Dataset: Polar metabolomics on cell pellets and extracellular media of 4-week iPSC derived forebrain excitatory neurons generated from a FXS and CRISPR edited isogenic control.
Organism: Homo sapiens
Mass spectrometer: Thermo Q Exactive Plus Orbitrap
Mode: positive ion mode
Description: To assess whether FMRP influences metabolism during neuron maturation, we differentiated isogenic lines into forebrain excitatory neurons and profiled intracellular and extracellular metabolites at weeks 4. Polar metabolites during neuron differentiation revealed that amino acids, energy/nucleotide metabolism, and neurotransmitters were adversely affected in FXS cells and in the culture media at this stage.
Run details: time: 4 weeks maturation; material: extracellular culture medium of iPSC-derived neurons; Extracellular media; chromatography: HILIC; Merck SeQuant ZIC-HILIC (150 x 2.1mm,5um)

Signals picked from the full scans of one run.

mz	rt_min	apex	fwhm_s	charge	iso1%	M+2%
229.155	3.70	1.0e5	36	-	-	-
215.077	3.70	6.7e4	56	-	-	-
156.991	3.70	6.2e4	79	-	-	-
290.269	3.70	5.3e4	22	-	-	-
154.061	3.70	5.3e4	37	-	-	-
213.094	3.70	4.5e4	30	-	-	-
178.036	3.70	4.4e4	16	-	-	-
125.038	3.70	4.3e4	26	-	-	-
105.074	3.70	4.1e4	26	-	-	-
146.060	3.70	4.1e4	30	-	-	-
196.078	3.73	4.2e5	14	-	-	-
171.078	3.73	4.1e5	16	-	-	-
193.098	3.73	1.6e5	10	-	-	-
274.055	3.73	1.5e5	16	-	-	-
137.046	3.73	1.2e5	35	-	-	-
84.064	3.73	8.2e4	94	-	-	-
244.154	3.73	8.0e4	27	-	-	-
162.103	3.73	7.1e4	32	-	-	-
154.134	3.73	5.7e4	11	-	-	-
123.075	3.73	4.8e4	13	-	-	-
612.182	3.73	4.6e4	30	-	-	-
167.090	3.73	3.8e4	10	-	-	-
347.141	3.75	2.1e5	10	-	-	-
106.066	3.75	8.8e4	17	-	-	-
208.133	3.75	7.9e4	76	-	-	-
204.124	3.75	6.4e4	43	-	-	-
663.453	3.75	5.4e4	86	-	-	-
133.063	3.75	4.8e4	56	-	-	-
194.154	3.75	3.9e4	23	-	-	-
167.107	3.75	3.8e4	14	-	-	-
399.127	3.78	7.4e4	17	-	-	-
204.049	3.78	7.0e4	32	-	-	-
322.910	3.78	5.9e4	56	-	-	-
215.158	3.78	4.9e4	27	-	-	-
245.150	3.78	4.7e4	22	-	-	-
240.142	3.78	4.5e4	13	-	-	-
223.169	3.78	3.9e4	35	-	-	-
708.511	3.80	8.0e4	112	-	-	-
271.075	3.80	6.4e4	11	-	-	-
205.109	3.80	5.8e4	13	-	-	-
